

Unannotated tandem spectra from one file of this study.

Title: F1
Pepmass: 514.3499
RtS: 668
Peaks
497.3238 [94] 423.2875 [8] 325.3076 [2] 229.0473 [38] 173.0218 [29] 155.0100 [100]
125.1322 [3] 111.1168 [7] 111.1152 [3] 98.9841 [49] 97.1009 [7] 95.0851 [6]
85.1006 [4] 83.0859 [5] 83.0844 [2] 81.0698 [2] 75.0433 [2] 71.0850 [5]
69.0700 [6] 67.0535 [3] 57.0698 [11] 57.0329 [13]

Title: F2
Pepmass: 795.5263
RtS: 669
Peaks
795.5286 [100] 787.5312 [4] 787.0159 [14] 716.9387 [3] 670.4951 [3] 659.3878 [4]
651.2126 [3] 349.2680 [3] 337.1523 [4] 310.2103 [5] 305.2462 [5] 265.1658 [3]
199.1232 [4] 173.0274 [4] 146.0934 [4] 133.0847 [13] 90.0628 [4] 89.0598 [22]
87.0426 [7] 85.1008 [4] 71.0858 [8] 45.0336 [24]

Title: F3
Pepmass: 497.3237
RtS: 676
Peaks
497.3274 [28] 462.3748 [10] 462.3609 [10] 444.3518 [16] 343.3133 [23] 251.2573 [14]
231.1374 [45] 229.0476 [45] 185.0762 [20] 173.0922 [15] 173.0183 [8] 161.0588 [15]
155.0110 [14] 155.0083 [23] 138.1368 [25] 126.0636 [23] 98.9832 [100] 85.1011 [29]
83.0835 [50] 71.0483 [28] 60.0801 [31] 57.0323 [55]

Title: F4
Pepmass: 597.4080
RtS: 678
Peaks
597.4080 [100] 588.9139 [9] 588.8973 [41] 518.8154 [13] 305.2454 [11] 261.2248 [7]
252.1668 [8] 246.2789 [10] 177.1108 [21] 167.1066 [9] 133.0862 [39] 121.0650 [10]
115.0871 [8] 89.0603 [57] 87.0441 [16] 85.1017 [26] 73.0645 [8] 73.0286 [10]
71.0854 [26] 57.0692 [16] 45.0336 [64] 43.0539 [10]

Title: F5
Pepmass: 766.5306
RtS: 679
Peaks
766.5280 [100] 757.9911 [5] 749.5323 [5] 697.0537 [5] 695.4288 [9] 604.4943 [5]
577.5164 [41] 339.2881 [13] 313.2742 [12] 291.2343 [14] 274.1781 [8] 265.1660 [5]
221.1397 [6] 184.0734 [7] 177.1124 [7] 135.0823 [10] 133.0867 [12] 127.1470 [9]
89.0603 [49] 71.0861 [20] 69.0697 [5] 45.0336 [24]

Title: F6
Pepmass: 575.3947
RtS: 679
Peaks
575.3978 [100] 570.0360 [6] 567.3881 [24] 566.8824 [20] 557.7928 [8] 402.2777 [5]
362.2339 [7] 315.7349 [6] 221.1380 [6] 177.1125 [18] 175.0961 [10] 165.0917 [13]
133.0861 [45] 131.0702 [7] 124.0803 [9] 89.0603 [56] 85.1021 [25] 85.1005 [7]
71.0852 [16] 57.0694 [16] 45.0337 [49] 43.0538 [13]

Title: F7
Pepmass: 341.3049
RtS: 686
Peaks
323.2782 [25] 283.2393 [35] 197.1542 [28] 163.1501 [27] 147.1166 [69] 127.0748 [22]
125.1324 [31] 123.0794 [49] 119.0860 [32] 117.0690 [25] 109.0649 [19] 105.0695 [62]
103.0848 [18] 95.0855 [100] 93.0701 [51] 91.0547 [28] 81.0695 [21] 71.0864 [24]
71.0493 [30] 55.0534 [21] 43.0177 [34] 41.0380 [50]

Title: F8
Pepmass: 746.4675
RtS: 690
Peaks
746.4720 [38] 729.4556 [8] 729.4418 [16] 711.4266 [9] 643.4043 [8] 625.3953 [14]
561.4881 [8] 539.3530 [9] 367.2842 [57] 339.2863 [11] 336.3261 [11] 282.2573 [10]
263.2349 [46] 184.0725 [53] 183.1374 [10] 179.1796 [12] 175.1483 [13] 119.0859 [10]
109.0996 [13] 97.0992 [10] 87.0436 [100] 55.0534 [9]

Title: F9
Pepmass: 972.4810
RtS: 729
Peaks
972.4805 [7] 654.3326 [34] 637.3052 [100] 581.2429 [14]

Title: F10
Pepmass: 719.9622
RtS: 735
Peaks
719.9654 [23] 714.1835 [2] 702.4508 [2] 701.5106 [2] 386.1931 [2] 309.1866 [2]
306.2827 [2] 291.2326 [2] 247.2034 [2] 219.1245 [2] 184.0724 [3] 172.0793 [100]
147.0807 [4] 147.0643 [2] 145.1008 [4] 102.0678 [2] 89.0595 [6] 87.0438 [3]
71.0858 [2] 69.0693 [3] 57.0748 [2] 45.0340 [5]

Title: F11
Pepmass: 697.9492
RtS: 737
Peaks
697.9485 [22] 689.4307 [4] 507.3637 [2] 487.4161 [3] 314.2763 [2] 300.2671 [6]
248.2090 [2] 247.2058 [2] 172.0792 [100] 163.1110 [4] 161.0939 [2] 145.1004 [3]
133.0871 [9] 131.0711 [2] 127.1474 [2] 109.1011 [2] 89.0595 [5] 89.0581 [3]
85.1009 [6] 59.0487 [4] 45.0335 [7] 41.0384 [3]

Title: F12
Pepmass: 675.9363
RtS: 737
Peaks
675.9374 [14] 670.7883 [2] 659.4771 [2] 440.8001 [2] 396.7788 [3] 357.2795 [4]
307.1738 [2] 291.2304 [3] 247.2087 [2] 221.1364 [2] 177.1130 [2] 172.0792 [100]
153.1300 [2] 133.0870 [5] 131.0697 [2] 112.0762 [3] 89.0594 [16] 87.0445 [2]
85.1015 [4] 71.0851 [6] 55.0528 [2] 45.0335 [8]

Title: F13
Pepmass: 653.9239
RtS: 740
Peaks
653.9279 [17] 645.4004 [2] 637.3057 [51] 619.4435 [3] 581.2413 [19] 545.4971 [3]
525.1789 [4] 393.0829 [7] 313.2108 [2] 247.2057 [3] 227.1370 [3] 203.1331 [3]
181.1215 [3] 172.0789 [100] 133.0858 [7] 128.0540 [4] 121.0653 [7] 93.0694 [3]
91.0754 [3] 87.0445 [2] 45.0334 [17] 43.0174 [3]

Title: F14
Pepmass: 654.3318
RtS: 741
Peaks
654.3257 [12] 645.9003 [6] 637.3057 [100] 581.2419 [23] 525.1891 [10] 393.0873 [17]
376.2470 [6] 337.0230 [11] 293.2106 [8] 172.0787 [83] 165.0898 [5] 159.0819 [5]
133.0836 [5] 93.0702 [6] 90.0636 [6] 89.0591 [9] 85.1010 [8] 57.0695 [6]
46.0373 [9] 44.0575 [7] 43.0538 [13] 41.0385 [7]

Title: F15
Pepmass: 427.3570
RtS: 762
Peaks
427.3589 [100] 409.3019 [15] 393.2343 [15] 313.2514 [19] 297.2528 [15] 285.2607 [21]
267.2732 [15] 257.1858 [14] 251.1790 [13] 235.1472 [14] 201.1606 [20] 177.1308 [28]
165.0945 [20] 157.0919 [21] 155.0719 [23] 137.1308 [16] 111.1176 [17] 94.0725 [15]
93.0695 [16] 71.0856 [32] 58.0719 [26] 43.0172 [43]
